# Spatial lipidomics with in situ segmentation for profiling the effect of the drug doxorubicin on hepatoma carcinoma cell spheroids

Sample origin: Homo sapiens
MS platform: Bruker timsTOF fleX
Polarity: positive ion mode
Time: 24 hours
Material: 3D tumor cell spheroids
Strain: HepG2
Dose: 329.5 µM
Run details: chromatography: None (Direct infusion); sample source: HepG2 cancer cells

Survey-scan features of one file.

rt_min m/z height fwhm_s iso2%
7.15 733.548 5.5e3 0 -
7.15 808.573 5.1e3 1 -
7.15 787.595 4.3e3 1 23
7.15 759.563 4.0e3 0 -
7.16 273.035 1.0e4 0 4
7.18 273.036 1.8e4 0 -
7.19 184.070 2.1e4 0 -
7.20 273.036 1.7e4 1 2
7.20 361.967 5.0e3 1 8
7.21 395.111 9.5e3 1 -
7.21 283.066 5.1e3 1 -
7.21 527.152 4.9e3 2 7
7.21 203.049 4.7e3 1 -
7.21 261.084 4.7e3 1 -
7.21 381.074 4.2e3 2 -
7.22 273.036 1.2e4 1 3
7.25 273.035 1.3e4 1 -
7.26 786.591 1.1e4 1 -
7.26 758.559 9.0e3 1 -
7.26 780.542 5.6e3 1 -
7.28 760.575 2.0e4 1 12
7.28 732.544 1.7e4 1 18
7.28 788.603 4.0e3 1 10
7.29 782.557 1.1e4 2 -
7.29 754.526 7.6e3 1 24
7.29 808.573 6.9e3 1 -
7.29 273.036 1.4e4 0 2
7.30 273.035 6.8e3 1 -
7.32 273.035 2.2e4 0 3
7.34 273.035 2.0e4 1 3
7.34 760.575 1.1e4 1 13
7.34 732.545 1.1e4 1 19
7.34 786.591 7.5e3 1 24
7.34 758.560 6.6e3 1 -
7.34 348.066 3.9e3 1 -
7.34 184.070 1.9e4 1 2
7.34 361.967 4.7e3 1 -
7.36 395.111 9.0e3 2 4
7.36 527.152 5.1e3 1 6
7.36 203.049 4.5e3 0 -
7.36 261.084 4.0e3 1 -
7.40 361.967 4.9e3 1 -
7.41 273.036 1.4e4 1 3
7.41 732.544 1.7e4 1 -
7.41 786.591 1.4e4 1 -
7.41 758.560 1.2e4 1 -
7.41 706.529 4.3e3 0 -
7.42 760.575 2.1e4 2 13
7.42 732.544 1.6e4 2 24
7.42 706.529 4.8e3 1 10
7.42 361.967 4.2e3 1 -
7.42 784.571 4.0e3 2 -
7.42 788.603 4.0e3 2 11
7.43 782.557 1.4e4 2 -
7.43 808.572 8.7e3 2 -
7.43 754.526 8.3e3 2 -
7.43 780.542 5.8e3 2 -
7.47 395.111 5.3e3 1 -
7.47 782.557 7.7e3 1 27
7.47 808.573 5.4e3 1 -
7.47 754.526 4.2e3 1 -
7.47 786.591 7.9e3 1 -
7.47 758.560 7.0e3 1 -
7.47 760.575 1.0e4 2 13
7.49 732.545 8.4e3 1 -
7.49 361.967 5.1e3 1 6
7.51 395.111 7.9e3 3 -
7.51 283.066 4.0e3 1 7
7.52 527.152 5.0e3 2 6
7.54 273.035 1.3e4 0 -
7.55 361.967 4.4e3 1 10
7.56 273.036 1.2e4 1 -
7.56 457.014 4.2e3 0 -
7.57 760.575 2.2e4 1 12
7.57 732.544 1.9e4 1 22
7.57 758.560 1.2e4 1 -
7.57 786.590 1.2e4 1 -
7.57 706.529 5.2e3 1 11
7.57 784.571 4.0e3 1 -
7.57 782.557 1.2e4 1 -
7.57 273.036 1.2e4 1 -
7.57 754.526 6.7e3 1 -
7.58 361.968 6.4e3 0 -
7.58 348.066 4.3e3 0 -
7.58 311.240 4.3e3 0 -
7.58 247.085 4.1e3 0 -
7.58 732.544 1.5e4 1 21
7.58 758.560 1.0e4 1 -
7.59 395.111 4.8e3 2 -
7.60 782.557 1.3e4 1 29
7.60 754.526 8.6e3 0 25
7.60 808.573 8.2e3 0 -
7.60 780.541 5.8e3 0 -
7.60 760.575 1.8e4 1 -
7.60 786.591 1.1e4 1 -
7.60 273.036 6.4e3 0 -
7.62 184.070 2.2e4 1 -
7.62 782.557 6.7e3 1 29
7.62 808.573 5.4e3 1 -
7.62 754.526 4.3e3 1 -
7.62 761.579 5.1e3 1 -
7.63 361.967 4.4e3 1 -
7.64 732.544 1.0e4 1 18
7.64 760.575 1.0e4 1 -
7.64 786.591 7.5e3 1 -
7.64 758.560 6.8e3 1 -
7.64 361.967 5.4e3 1 7
7.66 395.111 1.0e4 1 3
7.66 381.074 4.1e3 1 -
7.66 283.066 4.9e3 1 7
7.66 367.106 7.4e3 1 -
7.66 527.152 5.2e3 2 -
7.66 261.084 4.2e3 1 6
7.67 273.035 1.0e4 1 -
7.67 361.967 3.9e3 1 -
7.71 273.036 1.6e4 1 -
7.72 760.575 1.8e4 1 14
7.72 782.557 1.1e4 1 30
7.72 754.526 7.7e3 1 -
7.72 808.573 6.5e3 1 -
7.72 780.542 5.3e3 2 -
7.72 732.544 1.5e4 1 24
7.72 758.560 9.5e3 1 -
7.72 786.591 9.4e3 2 -
7.72 706.529 4.7e3 1 12
7.73 273.036 9.0e3 0 -
7.74 457.014 6.5e3 0 -
7.75 732.545 1.8e4 0 21
7.75 782.557 1.2e4 2 -
7.75 780.542 4.8e3 1 -
7.75 760.575 2.2e4 1 13
7.75 786.591 1.2e4 1 -
7.75 758.560 1.1e4 0 -
7.75 273.036 1.1e4 0 -
7.75 754.526 6.8e3 1 -
7.75 808.573 6.1e3 1 -
7.79 273.036 1.6e4 1 2
7.79 361.968 4.4e3 1 8
7.81 395.111 8.3e3 1 -
7.81 527.151 4.7e3 2 -
7.81 261.084 4.5e3 1 -
7.84 273.036 8.6e3 1 -
7.87 760.575 1.8e4 1 15
7.87 732.544 1.4e4 1 27
7.87 782.557 1.3e4 1 26
7.87 273.035 9.0e3 1 -
7.87 786.591 8.7e3 1 -
7.87 754.526 8.4e3 1 -
7.87 758.560 8.2e3 1 -
7.87 808.573 6.8e3 1 -
7.87 780.542 5.1e3 1 -
7.87 706.529 4.3e3 1 -
7.88 273.036 7.9e3 0 -
7.88 457.014 4.1e3 0 -
7.89 273.036 1.3e4 1 -
7.90 732.544 1.3e4 1 -
7.90 786.591 1.0e4 1 -
7.90 758.560 8.6e3 1 -
7.90 760.575 1.8e4 1 13
7.90 782.557 1.1e4 2 -
7.90 754.526 7.1e3 2 30
7.90 780.542 4.9e3 2 -
7.90 706.529 4.3e3 1 -
7.91 808.573 7.1e3 1 -
7.93 273.036 1.3e4 1 -
7.93 457.014 4.6e3 0 -
7.94 733.548 4.6e3 1 -
7.94 433.233 3.9e3 1 17
7.94 361.968 5.1e3 1 -
7.96 283.066 4.2e3 1 -
7.96 203.050 4.0e3 1 -
7.96 395.111 8.2e3 1 -
7.96 527.152 6.0e3 2 5
7.97 273.036 1.6e4 2 -
7.97 361.967 4.8e3 1 6
7.99 786.591 9.9e3 1 -
8.01 457.014 4.2e3 0 -
8.02 732.544 1.5e4 0 -
8.02 273.036 1.1e4 0 -
8.02 758.560 8.6e3 0 -
8.02 706.529 4.9e3 0 -
8.03 782.557 1.1e4 2 -
8.03 706.528 4.8e3 1 -
8.03 734.557 4.0e3 1 8
8.03 788.604 3.9e3 1 -
8.03 273.036 1.1e4 0 2
8.03 754.526 6.2e3 2 -
8.03 361.967 4.5e3 0 -
8.03 395.111 4.3e3 1 -
8.05 382.821 1.2e4 1 -
8.05 273.036 1.2e4 0 4
8.05 457.014 4.5e3 0 -
8.05 760.575 1.7e4 1 -
8.06 732.544 1.5e4 1 -
8.06 758.560 9.3e3 0 -
8.06 787.594 4.9e3 0 -
8.06 808.573 6.6e3 2 -
8.07 786.591 1.3e4 2 -
8.07 758.560 1.1e4 1 -
8.07 780.542 4.7e3 2 -
